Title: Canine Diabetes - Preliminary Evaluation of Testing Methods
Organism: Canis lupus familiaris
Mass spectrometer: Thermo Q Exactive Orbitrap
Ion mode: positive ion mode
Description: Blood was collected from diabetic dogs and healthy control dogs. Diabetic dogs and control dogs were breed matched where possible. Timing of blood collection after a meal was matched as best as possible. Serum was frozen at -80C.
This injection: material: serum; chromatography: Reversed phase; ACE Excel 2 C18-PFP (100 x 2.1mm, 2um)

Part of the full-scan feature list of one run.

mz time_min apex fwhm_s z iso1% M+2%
185.0303 1.82 1.1e5 4 - - -
161.0441 1.82 1.0e5 63 - - -
174.0133 1.82 8.9e4 4 - - -
226.0792 1.83 5.1e5 4 - - -
151.0444 1.83 2.1e5 4 - - -
70.0651 1.83 1.7e5 4 - - -
130.5313 1.83 1.2e5 3 - - -
294.1184 1.83 1.0e5 3 - - -
147.0649 1.84 1.4e5 5 - - -
122.5283 1.84 1.3e5 4 - - -
139.5366 1.84 1.3e5 4 - - -
169.0464 1.84 1.0e5 3 - - -
188.1278 1.86 5.4e5 5 1 10 -
145.1333 1.86 2.1e5 4 - - -
110.0601 1.86 1.7e5 4 - - -
290.1341 1.86 1.4e5 4 - - -
154.9320 1.86 7.6e4 26 - - -
200.0914 1.87 7.6e5 4 1 9 -
177.1231 1.87 2.7e5 4 - - -
172.9425 1.87 2.2e5 27 - - -
195.9584 1.87 2.2e5 27 - - -
138.0522 1.87 1.9e5 4 - - -
211.9307 1.87 7.8e4 27 - - -
115.0284 1.89 3.2e5 5 1 14 -
190.9530 1.89 1.0e5 27 - - -
210.0604 1.90 6.0e5 5 1 6 -
129.0181 1.90 4.8e5 5 - - -
145.5126 1.90 4.4e5 5 - - -
150.0543 1.90 3.9e5 3 - - -
215.0158 1.90 2.7e5 5 1 18 -
147.0286 1.90 2.6e5 5 - - -
175.0234 1.90 1.8e5 5 - - -
193.0340 1.90 1.2e5 4 - - -
154.5179 1.90 1.2e5 4 - - -
157.0206 1.90 1.2e5 5 - - -
147.0761 1.92 1.8e5 4 - - -
121.0719 1.93 2.0e5 17 - - -
125.5064 1.93 8.7e4 4 - - -
120.0767 1.94 1.2e5 55 - - -
170.0480 1.94 1.2e5 4 - - -
135.0108 1.94 9.6e4 4 - - -
97.0076 1.96 1.4e5 55 - - -
175.1075 1.97 2.5e5 4 - - -
109.0760 1.98 4.9e5 4 - - -
142.9615 1.98 1.2e5 4 - - -
187.9639 1.98 9.3e4 54 - - -
141.9776 1.98 8.5e4 18 - - -
156.0784 1.98 7.8e4 4 - - -
121.0283 2.00 3.7e5 4 - - -
138.0428 2.00 3.2e5 5 - - -
175.0018 2.00 1.9e5 9 - - -
177.0630 2.00 1.8e5 4 - - -
273.0838 2.00 1.6e5 3 - - -
183.0509 2.00 1.1e5 4 - - -
153.9556 2.00 1.0e5 74 - - -
220.9977 2.00 9.6e4 4 - - -
126.5238 2.00 9.6e4 4 - - -
109.5204 2.01 8.4e5 5 - - -
125.0207 2.01 3.5e5 4 - - -
197.9844 2.01 2.9e5 5 - - -
100.5151 2.01 2.5e5 5 - - -
186.9910 2.01 1.9e5 5 - - -
112.0231 2.01 1.7e5 5 - - -
115.0066 2.01 1.3e5 5 - - -
131.0177 2.01 9.3e4 3 - - -
205.0014 2.01 7.8e4 5 - - -
152.0704 2.04 7.3e5 4 1 8 -
161.0240 2.05 4.1e5 4 - - -
188.1278 2.05 3.9e5 5 1 9 -
131.0814 2.05 2.1e5 5 - - -
156.0690 2.05 1.6e5 4 - - -
121.0318 2.05 1.5e5 4 - - -
139.0424 2.05 1.4e5 4 - - -
127.5220 2.05 9.6e4 3 - - -
118.5168 2.05 8.3e4 3 - - -
83.0216 2.07 2.0e5 22 - - -
116.1070 2.08 1.4e5 7 - - -
110.5283 2.11 5.5e5 4 - - -
124.0281 2.11 5.2e5 3 - - -
149.0183 2.11 4.4e5 4 - - -
176.0515 2.11 4.4e5 3 - - -
144.5412 2.11 3.9e5 4 - - -
101.5230 2.11 3.2e5 4 - - -
247.0483 2.11 2.6e5 3 - - -
293.0537 2.11 2.3e5 4 - - -
97.9913 2.11 2.1e5 7 - - -
263.0206 2.11 1.9e5 3 - - -
193.0284 2.11 1.8e5 5 - - -
167.0291 2.11 1.7e5 5 - - -
135.5360 2.11 1.6e5 3 - - -
184.0278 2.11 1.6e5 5 - - -
161.0119 2.11 1.5e5 4 - - -
113.5327 2.11 1.5e5 5 - - -
184.9923 2.11 1.5e5 4 - - -
166.0173 2.11 1.4e5 4 - - -
173.0292 2.11 1.4e5 5 - - -
133.5349 2.11 1.3e5 3 - - -
195.0241 2.11 1.2e5 5 - - -
233.0594 2.11 1.1e5 3 - - -
143.0012 2.11 1.1e5 4 - - -
199.0685 2.11 1.0e5 3 - - -
177.0867 2.11 1.0e5 4 - - -
191.0397 2.11 9.7e4 5 - - -
202.9838 2.11 9.1e4 5 - - -
246.0054 2.11 8.9e4 4 - - -
122.5379 2.11 8.9e4 4 - - -
104.0256 2.11 8.8e4 4 - - -
230.0332 2.11 8.0e4 5 - - -
92.5176 2.11 7.7e4 3 - - -
122.0362 2.12 9.8e5 5 - - -
207.0172 2.12 4.9e5 6 - - -
139.0178 2.12 1.2e5 5 - - -
125.0233 2.12 8.7e4 8 - - -
130.0862 2.14 1.8e5 10 - - -
226.0817 2.14 1.8e5 4 - - -
188.0914 2.14 1.2e5 3 - - -
88.5248 2.14 1.2e5 53 - - -
124.0505 2.15 7.0e5 4 - - -
280.0896 2.15 6.0e5 6 1 11 -
537.1907 2.15 3.9e5 4 1 24 -
143.0580 2.15 1.6e5 4 - - -
166.0530 2.15 1.5e5 5 - - -
188.0348 2.15 1.0e5 5 - - -
90.0197 2.15 8.9e4 52 - - -
211.1106 2.15 8.1e4 4 - - -
224.0759 2.15 7.6e4 4 - - -
233.1127 2.16 1.7e5 4 - - -
182.0301 2.16 1.4e5 4 - - -
397.1684 2.16 1.4e5 4 - - -
111.0390 2.16 1.2e5 5 - - -
157.0969 2.16 1.1e5 4 - - -
134.0268 2.16 1.0e5 4 - - -
160.9722 2.16 1.0e5 54 - - -
342.0598 2.16 7.7e4 3 - - -
485.1981 2.18 7.0e5 3 1 26 -
114.0913 2.18 8.6e4 78 - - -
507.1805 2.19 3.9e5 3 - - -
190.0707 2.19 8.8e4 4 - - -
138.0523 2.20 9.0e5 4 - - -
455.1878 2.20 6.5e5 4 1 26 -
142.0855 2.20 4.7e5 4 - - -
98.0599 2.20 2.6e5 5 - - -
142.9618 2.20 1.4e5 25 - - -
101.0345 2.20 1.0e5 80 - - -
113.0475 2.20 9.8e4 4 - - -
74.0234 2.20 8.6e4 4 - - -
124.0338 2.20 8.1e4 6 - - -
82.0221 2.20 7.8e4 3 - - -
70.0126 2.21 9.6e5 56 - - -
83.0603 2.21 8.4e5 11 - - -
139.9631 2.21 3.9e5 281 - - -
367.1580 2.21 2.5e5 3 - - -
79.5195 2.21 2.4e5 71 - - -
266.0533 2.21 2.1e5 4 - - -
110.0087 2.21 1.8e5 279 - - -
247.1649 2.21 1.7e5 3 - - -
263.1593 2.21 1.4e5 3 - - -
139.0753 2.21 1.2e5 80 - - -
145.9540 2.21 1.0e5 20 - - -
154.0469 2.22 8.7e5 5 - - -
90.0549 2.22 6.0e5 6 - - -
176.0656 2.22 3.0e5 4 - - -
263.1955 2.22 3.0e5 3 - - -
169.0333 2.22 2.4e5 3 - - -
232.0262 2.22 1.7e5 5 - - -
75.0312 2.22 1.6e5 4 - - -
432.2371 2.22 1.5e5 3 - - -
87.0934 2.22 1.4e5 4 - - -
347.1477 2.22 1.3e5 4 - - -
234.0644 2.22 1.3e5 4 - - -
124.0393 2.22 1.0e5 7 - - -
167.9768 2.22 9.9e4 74 - - -
216.0537 2.23 5.1e5 4 - - -
140.9614 2.23 1.2e5 21 - - -
203.1384 2.25 1.7e5 4 - - -
159.0279 2.25 9.2e4 3 - - -
221.0916 2.26 9.8e5 5 - - -
224.1106 2.26 9.9e4 3 - - -
146.0809 2.27 5.5e5 5 - - -
81.0142 2.27 9.8e4 14 - - -
117.5178 2.29 8.8e5 4 - - -
108.5125 2.29 7.1e5 4 - - -
120.0203 2.29 6.5e5 4 - - -
129.0259 2.29 4.7e5 4 - - -
174.9911 2.29 3.4e5 4 - - -
119.0337 2.29 3.2e5 5 - - -
84.0808 2.29 2.5e5 6 - - -
141.0155 2.29 2.3e5 4 - - -
202.9858 2.29 2.2e5 4 - - -
105.0367 2.29 2.0e5 2 - - -
213.9790 2.29 1.9e5 3 - - -
218.9580 2.29 1.6e5 4 - - -
198.0074 2.29 1.4e5 3 - - -
181.0085 2.29 1.3e5 3 - - -
156.9803 2.29 1.2e5 3 - - -
147.0127 2.29 1.1e5 3 - - -
193.0011 2.29 1.0e5 4 - - -
99.5072 2.29 9.5e4 3 - - -
220.9965 2.29 9.1e4 3 - - -
190.9632 2.29 7.6e4 5 - - -
